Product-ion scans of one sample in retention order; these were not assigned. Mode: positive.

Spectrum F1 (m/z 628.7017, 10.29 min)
strong: 628.6998
weak: 447.2479 389.2150 563.3257 313.1716 117.0804 621.3632 438.2449 505.2874 108.0749 506.2917 175.1185 87.0375 622.3600

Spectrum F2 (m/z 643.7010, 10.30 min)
strong: 643.7014
weak: 642.1028 641.8515 447.2433 563.3141 467.2576 402.2155 431.7343 389.2112 331.1748 505.2790 491.2657 433.2303 373.1947

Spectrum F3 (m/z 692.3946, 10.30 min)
strong: 692.3950
weak: 389.2091 447.2461 643.6979 621.3509 438.2401 505.2784 475.2513 175.1130 644.0345 417.2165 563.3173 313.1663 679.3837

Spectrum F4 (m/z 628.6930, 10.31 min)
strong: 628.6931
weak: 447.2429 621.3547 438.2388 563.3150 389.2074 313.1627 505.2822 496.2762 506.2894 467.2575 390.2059 117.0766 380.2060

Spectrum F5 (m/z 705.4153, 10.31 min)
strong: 468.2487 702.3941 439.2294 447.2451 497.2680 702.0611 563.3150 505.2818 621.3499 438.2386 331.1722 701.7227
medium: 389.2098 439.7324

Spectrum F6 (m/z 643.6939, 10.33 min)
strong: 643.6937
weak: 642.0949 641.8459 447.2388 389.2023 402.2102 117.0770 563.3064 621.3408 371.1972 505.2773 491.2619 409.2202 431.7252

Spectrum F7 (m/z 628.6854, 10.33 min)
strong: 628.6857
weak: 447.2413 563.3094 621.3448 389.2035 380.1974 438.2357 505.2734 448.2450 409.2162 313.1607 331.1694 525.2844 175.1110

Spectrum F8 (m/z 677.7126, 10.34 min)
strong: 677.7123
weak: 621.3417 675.1112 389.2029 674.8580 675.3598 117.0766 675.6138 563.3079 175.1103 424.2201 675.8752 658.3686 629.3486

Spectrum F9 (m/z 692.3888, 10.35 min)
strong: 692.3894
weak: 447.2409 679.3823 475.2532 505.2768 409.2157 446.2322 463.2308 389.2057 351.1869 533.2863 405.2001 621.3472 496.2738

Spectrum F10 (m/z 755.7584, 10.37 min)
strong: 755.7604
weak: 707.3939 706.7375 707.0646 419.2215 677.7026 461.2443 512.7746 707.7330 490.2528 665.3696 431.2287 367.1801 447.2393

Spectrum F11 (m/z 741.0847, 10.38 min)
strong: 741.0864
weak: 692.3895 692.7268 692.0557 693.0651 677.7103 693.4001 417.2151 388.1991 677.3753 721.4062 629.0239 477.2502 117.0765

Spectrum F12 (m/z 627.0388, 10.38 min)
strong: 447.2421 389.2061 409.2193 467.2590 438.2382 563.3190 621.3501 505.2805 117.0797 380.2036
medium: 438.7395 496.2735 371.2018 503.2601

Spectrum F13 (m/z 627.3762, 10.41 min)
strong: 447.2451 389.2102 621.3564 409.2230
medium: 505.2842 117.0786 563.3181 380.2076 438.2400 467.2575 371.2007 496.2761 157.1037 380.7050

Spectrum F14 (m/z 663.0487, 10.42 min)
strong: 663.0483
weak: 389.2110 447.2475 438.2455 467.7631 621.3538 175.1157 108.0742 433.2383 409.2227 489.2709 549.3026 505.2770 491.2693

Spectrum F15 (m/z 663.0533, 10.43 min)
strong: 663.0531
weak: 447.2450 460.2585 375.1950 489.2713 389.2131 563.3279 438.2433 505.2890 431.2356 402.2193 549.3055 409.7274 621.3602

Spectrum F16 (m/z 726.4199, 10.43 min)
strong: 726.4214
weak: 677.7241 678.0598 677.3888 678.3909 424.2251 453.2462 505.2870 679.3990 533.2892 468.2556 447.2489 482.2659 438.2415

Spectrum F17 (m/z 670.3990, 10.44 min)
strong: 482.2692 117.0798 424.2313 419.2208 667.6236 447.2480 409.2274 389.2151 395.2122 402.2237 667.3631 482.7748 667.8698 380.2060

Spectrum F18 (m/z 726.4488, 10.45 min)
strong: 726.4493
weak: 677.4105 678.4197 678.0858 677.7562 497.2908 410.2343 511.2996 468.2710 409.2381 389.2247 117.0850 446.2612 439.2498

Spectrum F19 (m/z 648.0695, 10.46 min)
strong: 648.0685
weak: 389.2257 621.3795 447.2649 438.2623 505.3035 496.3064 445.2478 554.8441 563.3444 448.2721 331.1871 438.7627 351.2056

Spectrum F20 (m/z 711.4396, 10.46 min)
strong: 711.4387
weak: 663.0764 663.4175 662.7398 692.0823 380.2221 663.7504 692.4281 446.2592 389.2275 678.4026 157.0903 505.3050 388.2209

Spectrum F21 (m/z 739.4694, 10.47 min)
strong: 735.7784 736.4494 447.2644 736.1068 736.7759 737.4509 621.3826 432.2453
medium: 563.3417 433.2487 490.2801 380.2233 409.2409 389.2276

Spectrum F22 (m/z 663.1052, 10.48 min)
strong: 663.1057
weak: 431.2668 117.0889 491.3091 402.2517 460.2916 409.2615 433.2673 447.2821 467.2981 563.3652 496.3197 621.4078 547.3465

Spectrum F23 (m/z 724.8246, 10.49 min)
strong: 721.4658 721.7996 677.7750 505.3263 721.1319 438.2790 722.1352 467.2943 678.1142 677.4448
medium: 409.2560 410.2451 681.4255 468.2915

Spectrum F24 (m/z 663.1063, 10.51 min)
strong: 663.1068
weak: 389.2462 402.2476 433.2695 460.2936 505.3258 447.2860 380.2385 621.4072 431.2683 467.3051 491.3124 438.2795 547.3505

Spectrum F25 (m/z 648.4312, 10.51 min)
strong: 648.4313
weak: 389.2420 447.2839 645.6622 505.3260 621.4078 438.2791 563.3675 645.9168 467.3024 525.3463 438.7812 622.4111 380.2381

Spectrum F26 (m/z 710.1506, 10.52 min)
strong: 663.1044 662.7678 663.4389
medium: 505.3259 447.2873 707.1316 482.3042 533.3365 463.2822 388.2388 663.7747 409.2607 679.4496 446.2732

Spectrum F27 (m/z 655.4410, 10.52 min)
strong: 467.2939 433.2678 375.2265 402.2505 389.2459 431.2703 447.2838
medium: 438.2804 380.2402 313.1898 409.2564 431.7722 489.3125 460.2937

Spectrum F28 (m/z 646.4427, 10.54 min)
strong: 389.2428 447.2851 563.3662 621.4104 438.2785 409.2604 505.3260
medium: 467.3021 496.3226 496.8215 506.3297 380.2401 380.7429 467.8028

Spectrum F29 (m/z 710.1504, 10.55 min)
strong: 663.1047 662.7685 438.2778 504.3182 663.4398 417.2582 679.4467
medium: 475.2949 621.4061 405.2368 706.7883 505.3263 447.2847 388.2355

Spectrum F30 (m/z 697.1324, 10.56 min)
strong: 697.1313
weak: 648.4328 648.7660 419.2542 424.2664 361.2160 505.3289 447.2841 453.2850 438.2814 389.2455 679.4500 649.0987 409.2575

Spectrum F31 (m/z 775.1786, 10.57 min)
strong: 775.1781
weak: 726.8102 726.4833 727.1458 726.1472 711.7989 712.4598 648.0868 727.4867 697.1218 563.3582 179.1137 215.1421 483.2968

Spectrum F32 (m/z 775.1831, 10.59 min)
strong: 775.1835
weak: 726.4825 711.8073 461.7882 726.1484 381.2445 711.4747 424.2822 726.8172 607.3838 403.2523 380.2431 438.2874 512.3160

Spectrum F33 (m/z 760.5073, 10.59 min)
strong: 760.5070
weak: 711.8130 712.1426 712.4797 711.4771 648.0960 115.0737 467.3042 649.1163 497.3130 696.7925 712.8030 380.2448 682.4430

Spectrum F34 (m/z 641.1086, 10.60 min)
strong: 447.2894 389.2476 467.3045 409.2624 438.2855 496.3229 175.1309 117.0908 380.2393
medium: 351.2200 438.7838 621.4095 313.1940 525.3475

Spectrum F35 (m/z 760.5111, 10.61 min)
strong: 760.5118
weak: 711.8065 712.1432 711.4791 712.4852 648.1028 648.7729 519.3238 432.2699 361.2128 419.2620 548.8600 431.2807 526.3531

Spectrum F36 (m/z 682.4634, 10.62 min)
strong: 682.4630
weak: 489.3203 505.3356 679.4554 447.2923 375.2323 663.4432 563.3734 662.7814 431.7840 525.3447 460.3032 389.2495 431.2818

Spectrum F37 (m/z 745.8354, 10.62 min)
strong: 745.8364
weak: 697.4711 696.7986 697.1379 697.8023 511.3337 726.4836 526.3336 540.8524 555.3779 454.2944 447.2935 704.2137 698.4724

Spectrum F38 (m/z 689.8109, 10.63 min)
strong: 648.1060 453.2915 648.4438
medium: 482.8134 409.2665 380.7473 361.2169 511.3362 424.7732 389.2513 447.2917 424.2648 395.2488 419.2588

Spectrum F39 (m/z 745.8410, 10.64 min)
strong: 745.8417
weak: 697.4776 697.1420 696.8070 697.8146 424.2725 419.2623 698.1433 555.3709 497.3198 373.2313 449.2734 682.8035 704.2119

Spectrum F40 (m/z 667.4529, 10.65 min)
strong: 667.4540
weak: 389.2479 648.4461 648.7789 648.1125 467.3049 505.3362 621.4232 380.2451 387.2372 447.2928 634.4359 197.1116 458.2992

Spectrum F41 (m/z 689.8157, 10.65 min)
strong: 409.2657 648.4395 366.2321 395.2510 424.2737 453.7970 648.1103 175.1331 205.1447 453.2958 361.2200 687.7961
medium: 482.3180 540.3501

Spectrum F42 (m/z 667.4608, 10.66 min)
strong: 667.4603
weak: 648.4429 648.1174 505.3425 621.4257 447.2998 563.3858 438.2889 117.0917 380.2520 467.3146 331.2107 390.2645 496.3330

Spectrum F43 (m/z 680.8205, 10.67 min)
strong: 433.2809 447.2964 621.4241 489.3239 409.2710 467.3180 505.3398 402.2633 380.2484 665.4609 563.3840 431.2826 460.3031 547.3657

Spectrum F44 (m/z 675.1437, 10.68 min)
strong: 460.3032 447.2956 389.2569 402.2626 489.3278 491.3264 505.3396 373.2391 117.0906
medium: 409.2675 547.3691 438.2934 402.7650 496.3339

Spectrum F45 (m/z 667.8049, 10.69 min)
strong: 667.8054
weak: 447.3035 409.2779 380.2533 467.3172 438.2976 389.2596 621.4307 648.1210 117.0932 563.3863 505.3480 496.3434 554.3843

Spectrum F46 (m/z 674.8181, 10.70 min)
strong: 431.2900 389.2605 447.3027 402.2674 438.2954 375.2432 467.3170 438.8007 117.0930 380.2548 433.2870 496.3368 409.2732 518.3538

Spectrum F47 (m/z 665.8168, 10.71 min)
strong: 447.3034 409.2765 621.4327 389.2612 117.0945 438.2980
medium: 505.3441 663.1273 371.2469 563.3908 351.2303 331.2173 467.3223 496.8386

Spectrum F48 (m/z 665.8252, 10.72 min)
strong: 505.3515 447.3072 621.4429 409.2805 467.3230 563.3970 467.8283 438.3023 389.2649
medium: 313.2090 496.3462 380.2623 438.8010 663.1392

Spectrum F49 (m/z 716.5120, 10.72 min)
strong: 716.5129
weak: 668.1462 667.8109 696.8283 667.4753 697.1644 714.9847 697.4981 668.4800 215.1525 117.0955 419.2773 424.2827 453.3147

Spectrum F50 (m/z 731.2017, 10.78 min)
strong: 731.2029
weak: 405.2676 475.3317 504.3532 562.4061 438.3087 682.5025 447.3189 682.8373 446.3054 446.8102 667.4918 505.3601 417.2861

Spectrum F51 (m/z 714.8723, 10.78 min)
strong: 667.4891 667.8249 668.1616
medium: 668.4957 482.3392 424.2942 438.3111 409.2876
weak: 453.3167 709.5040 569.9057 395.2732 424.7959 438.8111

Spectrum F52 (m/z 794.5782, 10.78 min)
strong: 794.5779
weak: 745.8793 87.0507 409.2875 746.5446 667.8199 432.2844 716.1851 731.1929 746.2174 477.3366 425.2786 682.1944 668.1565

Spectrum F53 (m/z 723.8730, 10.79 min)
strong: 667.4893 667.8215 668.1571 668.4941
medium: 682.4905 409.2853 417.2838 533.3727 446.3109 447.3120 475.3313 467.3347 701.5202 409.7974

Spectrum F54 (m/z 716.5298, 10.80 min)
strong: 716.5305
weak: 668.1592 667.8298 668.4969 621.4565 667.4926 447.3162 453.3217 482.3417 424.2948 409.2919 505.3646 709.5115 389.2720

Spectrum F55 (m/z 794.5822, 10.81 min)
strong: 794.5838
weak: 745.8836 745.5477 730.8732 606.4188 454.3040 668.1546 716.5338 746.5511 599.4104 667.4984 746.2156 744.5549 701.8524

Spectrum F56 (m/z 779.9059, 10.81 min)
strong: 779.9062
weak: 730.8679 731.5446 731.8659 731.2070 667.4921 668.1628 388.2626 667.8245 716.1964 432.2881 716.5269 732.2048 709.4989

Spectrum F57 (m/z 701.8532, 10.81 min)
strong: 701.8525
weak: 682.1702 682.5032 671.2375 682.8317 438.8145 389.2752 115.0805 547.4025 518.3712 431.8140 373.2559 681.9987 659.9603

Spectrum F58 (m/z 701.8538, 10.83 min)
strong: 701.8536
weak: 682.1702 433.2994 489.8548 547.4052 117.0980 682.2241 679.5076 389.2732 373.2622 467.8371 491.3516 682.8457 438.3134

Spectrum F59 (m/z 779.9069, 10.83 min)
strong: 779.9064
weak: 731.2060 731.5366 667.4932 730.8631 731.8701 716.5246 117.0968 716.1915 731.4357 488.3491 519.3495 424.2923 777.9064

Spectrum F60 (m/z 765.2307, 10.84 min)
strong: 765.2328
medium: 716.5307 716.8632
weak: 716.1960 717.1973 717.5252 745.8867 518.3787 729.5249 701.5200 511.3648 504.3559 717.8718 453.3148

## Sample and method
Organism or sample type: Mus musculus
Instrument: maXis
Method: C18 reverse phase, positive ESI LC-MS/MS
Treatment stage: Post-treatment
Time: day after treatment: d8
Material: feces
Treatment: drinking water only (control)
Accession: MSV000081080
